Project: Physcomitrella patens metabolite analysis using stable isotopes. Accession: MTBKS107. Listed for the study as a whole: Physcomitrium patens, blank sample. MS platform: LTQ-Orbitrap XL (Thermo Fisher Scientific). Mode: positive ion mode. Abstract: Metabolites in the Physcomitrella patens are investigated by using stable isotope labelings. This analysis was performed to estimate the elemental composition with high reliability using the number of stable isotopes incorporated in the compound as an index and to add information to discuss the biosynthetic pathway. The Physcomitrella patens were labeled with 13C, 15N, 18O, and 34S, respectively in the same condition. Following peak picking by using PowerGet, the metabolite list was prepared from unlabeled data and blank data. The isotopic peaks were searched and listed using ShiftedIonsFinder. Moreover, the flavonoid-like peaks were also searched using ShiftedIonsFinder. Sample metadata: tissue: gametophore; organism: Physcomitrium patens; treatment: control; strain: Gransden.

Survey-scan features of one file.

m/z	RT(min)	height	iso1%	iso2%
163.133	12.47	5.9e4	-	-
196.140	12.47	2.4e4	-	-
311.134	12.47	1.9e4	-	-
195.088	12.51	8.1e4	-	-
382.134	12.51	6.3e4	15	-
261.144	12.51	1.5e4	-	-
268.104	12.58	1.3e5	9	-
141.959	12.58	9.1e4	-	-
297.265	12.58	6.0e4	17	5
149.136	12.58	5.4e4	-	-
294.118	12.58	4.8e4	12	-
263.578	12.58	2.9e4	22	-
574.164	12.58	1.8e4	-	-
328.124	12.58	1.7e4	-	-
497.198	12.58	1.4e4	-	-
510.195	12.62	1.3e5	19	9
255.601	12.62	1.1e5	27	-
158.003	12.62	8.6e4	-	-
442.119	12.62	4.2e4	19	-
425.093	12.62	3.0e4	-	-
528.368	12.62	2.5e4	32	-
181.133	12.62	2.4e4	-	-
448.127	12.62	2.4e4	17	-
361.260	12.62	2.0e4	-	-
171.149	12.65	1.1e5	-	-
423.243	12.65	6.5e4	13	-
274.176	12.65	4.8e4	10	-
180.126	12.65	2.9e4	13	-
428.122	12.65	2.8e4	-	-
189.131	12.69	2.3e4	-	-
287.040	12.69	1.6e4	-	-
188.092	12.73	1.9e4	-	-
350.145	12.73	1.6e4	-	-
112.018	12.76	2.5e4	-	-
197.147	12.76	1.8e4	-	-
141.959	12.81	7.9e4	-	-
344.098	12.81	2.4e4	-	-
373.263	12.85	1.3e5	17	-
149.081	12.85	2.3e4	-	-
177.647	12.85	2.1e4	-	-
311.134	12.85	1.7e4	-	-
328.160	12.89	3.1e4	11	-
284.099	12.89	2.7e4	-	-
261.144	12.89	1.7e4	-	-
383.145	12.93	4.2e4	17	-
311.280	12.93	4.1e4	15	-
156.144	12.93	2.6e4	-	-
209.024	12.93	2.1e4	-	-
167.055	12.93	1.3e4	-	-
517.178	12.97	2.9e4	17	-
180.126	12.97	2.2e4	-	-
258.145	12.97	2.0e4	-	-
430.134	12.97	2.0e4	20	-
163.644	12.97	1.4e4	-	-
298.113	13.01	9.3e4	-	-
557.122	13.01	3.9e4	18	6
149.136	13.01	3.2e4	-	-
297.265	13.01	2.9e4	-	-
231.050	13.01	1.9e4	-	-
189.123	13.01	1.8e4	-	-
263.076	13.01	1.5e4	-	-
149.045	13.04	4.4e4	-	-
284.134	13.09	5.8e4	9	-
323.069	13.09	2.6e4	21	-
267.107	13.09	1.9e4	-	-
110.020	13.13	5.7e4	-	-
260.975	13.13	3.8e4	-	-
217.957	13.13	2.0e4	-	-
232.974	13.13	1.7e4	-	-
232.986	13.13	1.5e4	-	-
280.004	13.17	1.5e4	-	-
232.984	13.21	2.7e4	-	-
302.069	13.21	2.6e4	-	-
261.144	13.21	1.7e4	-	-
163.644	13.21	1.6e4	-	-
232.027	13.24	2.6e4	-	-
223.064	13.24	2.4e4	-	-
187.135	13.24	1.9e4	-	-
250.051	13.28	1.2e5	-	-
294.599	13.28	1.1e5	24	-
367.117	13.28	5.4e4	-	-
268.061	13.28	5.2e4	6	7
494.198	13.28	3.7e4	-	-
188.141	13.28	3.1e4	-	-
171.029	13.28	2.2e4	-	-
221.092	13.28	1.6e4	-	-
237.019	13.28	1.5e4	-	-
113.964	13.32	2.2e4	-	-
188.092	13.32	2.1e4	-	-
151.096	13.32	1.6e4	-	-
196.154	13.32	1.6e4	-	-
176.032	13.32	1.6e4	-	-
194.118	13.32	1.5e4	-	-
195.088	13.36	8.0e4	-	-
110.020	13.36	7.2e4	-	-
204.027	13.36	6.1e4	-	-
178.027	13.36	2.0e4	-	-
351.122	13.36	1.9e4	-	-
189.123	13.36	1.7e4	-	-
420.096	13.36	1.5e4	-	-
181.073	13.36	1.4e4	-	-
199.180	13.41	2.9e4	9	-
579.887	13.45	3.7e4	57	-
204.154	13.45	3.1e4	22	-
169.050	13.45	2.6e4	-	-
279.108	13.45	1.6e4	-	-
111.020	13.49	9.4e4	-	-
233.980	13.49	8.9e4	9	-
191.954	13.49	7.0e4	-	-
230.985	13.49	7.0e4	5	7
227.983	13.49	6.3e4	-	-
112.018	13.49	4.0e4	-	-
250.991	13.49	3.5e4	-	-
303.884	13.49	3.4e4	-	-
184.986	13.49	3.0e4	-	-
274.007	13.49	2.3e4	-	-
306.999	13.49	2.0e4	11	-
314.145	13.53	1.3e5	10	-
116.053	13.53	5.8e4	-	-
496.160	13.53	2.8e4	24	-
297.118	13.53	2.3e4	-	-
370.153	13.53	1.8e4	-	-
135.065	13.53	1.3e4	-	-
302.069	13.57	8.9e4	14	-
367.117	13.57	7.6e4	13	-
510.193	13.60	1.4e4	-	-
302.186	13.63	3.2e4	-	-
472.148	13.63	1.5e4	24	-
189.142	13.63	1.5e4	-	-
285.083	13.63	1.5e4	-	-
188.144	13.67	1.1e5	12	-
188.138	13.67	8.3e4	32	-
375.284	13.67	4.1e4	9	-
375.267	13.67	3.1e4	-	-
331.096	13.67	1.9e4	-	-
188.128	13.67	1.7e4	37	-
253.082	13.73	1.8e4	-	-
442.138	13.73	1.7e4	-	-
158.003	13.76	1.1e5	-	-
141.959	13.76	6.3e4	-	-
400.145	13.76	2.2e4	-	-
316.202	13.79	2.4e4	-	-
579.887	13.83	8.0e4	108	-
188.146	13.83	3.7e4	-	-
188.137	13.83	3.5e4	-	-
260.139	13.83	2.6e4	-	-
188.149	13.83	2.0e4	-	-
655.391	13.86	5.3e4	39	-
119.070	13.86	3.1e4	-	-
281.123	13.89	6.7e4	11	-
180.168	13.89	6.3e4	-	-
772.298	13.89	3.1e4	31	-
188.538	13.89	1.8e4	-	-
101.060	13.89	1.5e4	-	-
350.090	13.89	1.4e4	-	-
388.135	13.91	1.2e5	16	-
179.169	13.91	4.6e4	-	-
851.352	13.91	4.5e4	30	10
179.160	13.91	4.1e4	-	-
386.653	13.91	2.5e4	29	-
463.145	13.91	2.0e4	-	-
163.652	13.98	1.2e5	-	-
357.330	13.98	2.3e4	22	16
179.156	13.98	1.7e4	36	-
179.162	14.01	1.2e5	10	-
171.149	14.01	1.1e5	-	-
386.129	14.01	1.1e5	11	-
179.161	14.01	6.0e4	20	-
179.171	14.01	3.0e4	12	-
179.158	14.01	2.8e4	21	-
179.172	14.01	2.0e4	17	-
201.676	14.01	1.7e4	-	-
243.050	14.01	1.4e4	-	-
182.985	14.03	1.2e5	-	-
170.652	14.03	6.7e4	17	-
325.303	14.03	5.6e4	21	21
326.294	14.03	5.0e4	24	-
321.112	14.03	3.4e4	-	-
351.092	14.03	2.1e4	-	-
480.171	14.06	6.1e4	-	-
210.160	14.06	5.2e4	-	-
372.150	14.06	3.9e4	12	-
301.092	14.06	2.1e4	-	-
370.153	14.06	2.0e4	-	-
179.174	14.06	1.4e4	-	-
635.423	14.09	2.9e4	37	-
605.229	14.09	1.6e4	-	-
263.096	14.12	1.2e5	11	-
311.134	14.12	6.3e4	-	-
149.081	14.12	5.0e4	-	-
544.224	14.12	1.4e4	-	-
247.124	14.12	1.4e4	-	-
119.070	14.18	1.1e5	7	-
163.148	14.18	6.2e4	17	-
325.306	14.18	3.4e4	19	-
163.143	14.18	1.4e4	28	-
163.164	14.18	1.4e4	-	-
101.060	14.21	1.2e5	-	-
158.003	14.21	1.1e5	-	-
111.020	14.21	8.3e4	-	-
252.207	14.21	6.3e4	14	-
266.223	14.21	5.8e4	12	-
112.018	14.21	3.3e4	-	-
375.061	14.21	3.0e4	-	-
334.035	14.21	1.9e4	-	-
325.278	14.21	1.9e4	-	-
238.228	14.21	1.7e4	-	-
184.986	14.21	1.6e4	-	-
325.314	14.21	1.6e4	-	-
164.152	14.21	1.5e4	-	-
335.042	14.21	1.4e4	-	-
144.048	14.24	1.2e5	6	5
281.123	14.24	6.2e4	11	-
526.149	14.24	3.1e4	23	-
605.412	14.24	2.8e4	-	-
263.578	14.24	1.8e4	-	-
578.266	14.24	1.6e4	-	-
561.239	14.24	1.6e4	-	-
188.538	14.27	2.8e4	18	-
326.181	14.27	2.3e4	16	-
322.113	14.34	1.3e5	11	-
665.269	14.34	7.1e4	61	-
642.224	14.34	5.7e4	23	-
305.087	14.34	4.5e4	-	-
325.113	14.34	3.2e4	11	-
487.166	14.34	2.6e4	-	-
171.149	14.38	1.1e5	-	-
357.268	14.38	1.1e5	-	-
182.985	14.38	1.1e5	4	-
479.187	14.38	4.5e4	19	-
305.001	14.38	4.2e4	-	-
181.073	14.38	3.8e4	-	-
230.024	14.38	2.3e4	-	-
255.006	14.38	1.7e4	-	-
263.975	14.38	1.6e4	-	-
214.655	14.38	1.6e4	-	-
625.743	14.38	1.5e4	68	-
144.102	14.38	1.4e4	-	-
223.660	14.38	1.4e4	-	-
370.134	14.38	1.4e4	-	-
173.136	14.42	1.1e5	18	-
345.265	14.42	1.0e5	20	-
189.149	14.42	8.0e4	22	-
493.130	14.42	4.7e4	18	-
377.291	14.42	4.2e4	18	-
279.101	14.46	1.2e5	9	-
163.133	14.46	5.5e4	-	-
245.066	14.46	3.4e4	-	-
706.277	14.46	3.1e4	30	-
262.092	14.46	1.6e4	-	-
227.055	14.46	1.3e4	-	-
121.086	14.51	1.2e5	-	-
632.289	14.51	4.3e4	29	-
222.171	14.51	4.0e4	21	-
179.639	14.51	2.9e4	-	-
138.113	14.51	2.8e4	-	-
358.272	14.51	1.9e4	-	-
113.133	14.51	1.6e4	-	-
312.155	14.55	6.4e4	14	-
286.074	14.55	2.4e4	-	-
102.034	14.59	2.9e4	-	-
158.003	14.63	1.3e5	-	-
182.985	14.63	1.0e5	-	-
456.154	14.63	3.5e4	19	-
922.389	14.63	2.2e4	41	-
426.179	14.63	2.1e4	-	-
370.134	14.68	1.1e5	13	-
353.108	14.68	8.5e4	13	-
563.730	14.68	6.2e4	47	-
335.097	14.68	5.3e4	-	-
1126.452	14.68	2.3e4	50	-
299.570	14.68	1.9e4	-	-
862.300	14.68	1.4e4	80	-
195.122	14.68	1.4e4	-	-
247.129	14.68	1.4e4	-	-
195.559	14.72	2.1e4	-	-
449.224	14.72	1.7e4	-	-
422.138	14.75	8.1e4	17	-
158.961	14.77	1.3e5	2	-
188.141	14.77	4.5e4	-	-
195.156	14.77	4.2e4	22	-
375.276	14.77	2.7e4	20	-
534.128	14.77	1.8e4	-	-
112.018	14.77	1.5e4	-	-
719.310	14.77	1.4e4	-	-
194.639	14.80	7.8e4	9	-
388.271	14.80	2.2e4	-	-
589.283	14.80	1.7e4	-	-
166.077	14.83	3.6e4	-	-
166.096	14.83	3.2e4	-	-
166.095	14.83	3.1e4	-	-
166.078	14.83	3.0e4	-	-
195.162	14.83	2.5e4	24	-
166.072	14.83	2.4e4	-	-
166.100	14.83	2.3e4	-	-
195.130	14.83	1.9e4	31	-
556.363	14.83	1.4e4	27	-
103.054	14.83	1.4e4	-	-
664.392	14.85	1.2e5	32	6
547.250	14.85	1.1e5	23	-
302.186	14.85	4.3e4	20	-
389.302	14.85	4.0e4	24	-
389.281	14.85	3.7e4	17	-
260.139	14.85	3.3e4	-	-
174.591	14.85	3.2e4	19	-
466.171	14.85	2.7e4	-	-
218.549	14.85	1.8e4	-	-
149.060	14.85	1.8e4	-	-
332.699	14.85	1.8e4	51	-
204.132	14.85	1.5e4	-	-
628.224	14.85	1.4e4	-	-
354.003	14.85	1.3e4	-	-
195.144	14.88	9.0e4	25	-
195.154	14.88	8.5e4	38	-
220.118	14.88	4.9e4	-	-
166.091	14.88	4.5e4	-	-
166.080	14.88	3.9e4	-	-
494.187	14.88	3.8e4	25	-
330.218	14.88	3.4e4	20	-
401.017	14.88	2.4e4	-	-
195.139	14.88	2.2e4	33	-
196.150	14.88	2.0e4	-	-
301.092	14.88	2.0e4	-	-
195.135	14.88	1.8e4	37	-
437.064	14.88	1.6e4	-	-
435.082	14.88	1.4e4	-	-
412.082	14.88	1.4e4	-	-
348.174	14.88	1.4e4	-	-
166.062	14.88	1.4e4	-	-
325.113	14.88	1.3e4	-	-
321.166	14.91	4.9e4	13	-
205.125	14.91	3.9e4	20	-
460.181	14.91	2.7e4	-	-
243.183	14.91	2.1e4	27	-
195.160	14.91	2.0e4	30	-
544.224	14.91	1.7e4	-	-
683.386	14.93	3.8e4	30	-
281.107	14.93	2.4e4	-	-
492.183	14.93	1.8e4	-	-
266.179	14.93	1.3e4	-	-
700.788	14.96	3.7e4	66	-
431.112	14.96	3.1e4	15	-
231.050	14.96	2.9e4	-	-
277.092	14.96	2.4e4	-	-
158.003	14.99	1.3e5	3	-
182.985	14.99	1.0e5	-	-
195.123	14.99	4.8e4	-	-
212.149	14.99	1.5e4	-	-
286.074	15.03	5.7e4	-	-
560.209	15.03	2.4e4	25	-
829.260	15.03	1.4e4	-	-
223.660	15.03	1.4e4	-	-
310.150	15.05	1.9e4	-	-
384.115	15.08	2.6e4	-	-
339.275	15.08	1.9e4	-	-
293.123	15.08	1.5e4	-	-
170.178	15.11	6.8e4	-	-
170.175	15.11	6.7e4	-	-
192.670	15.11	3.9e4	-	-
170.120	15.11	2.5e4	-	-
339.227	15.11	2.5e4	-	-
169.902	15.11	1.9e4	-	-
578.466	15.11	1.4e4	94	-
181.133	15.13	1.2e5	24	-
170.140	15.13	5.4e4	20	-
170.129	15.13	4.7e4	-	-
170.188	15.13	4.7e4	-	-
170.181	15.13	4.2e4	-	-
340.323	15.13	3.4e4	-	-
361.260	15.13	2.7e4	-	-
170.127	15.13	2.5e4	-	-
170.417	15.13	2.5e4	-	-
170.212	15.13	2.4e4	-	-
170.108	15.13	2.1e4	49	-
147.047	15.13	2.1e4	-	-
578.604	15.13	1.7e4	-	-
449.224	15.13	1.6e4	-	-
578.519	15.13	1.5e4	-	-
340.292	15.13	1.4e4	-	-
317.234	15.13	1.4e4	-	-
170.170	15.16	1.4e5	17	-
339.323	15.16	1.4e5	20	-
339.289	15.16	6.8e4	27	-
170.137	15.16	4.6e4	-	-
171.664	15.16	3.9e4	-	-
339.364	15.16	2.9e4	-	-
610.225	15.16	2.7e4	-	-
219.134	15.16	2.1e4	-	-
134.107	15.16	2.1e4	-	-
215.655	15.16	1.9e4	-	-
578.693	15.16	1.8e4	-	-
188.613	15.16	1.8e4	-	-
188.604	15.16	1.7e4	-	-
188.651	15.16	1.4e4	-	-
339.327	15.19	1.3e5	21	-
252.243	15.19	1.2e5	16	-
339.294	15.19	1.1e5	26	-
266.223	15.19	7.9e4	-	-
171.160	15.19	7.5e4	-	-
339.283	15.19	6.6e4	21	-
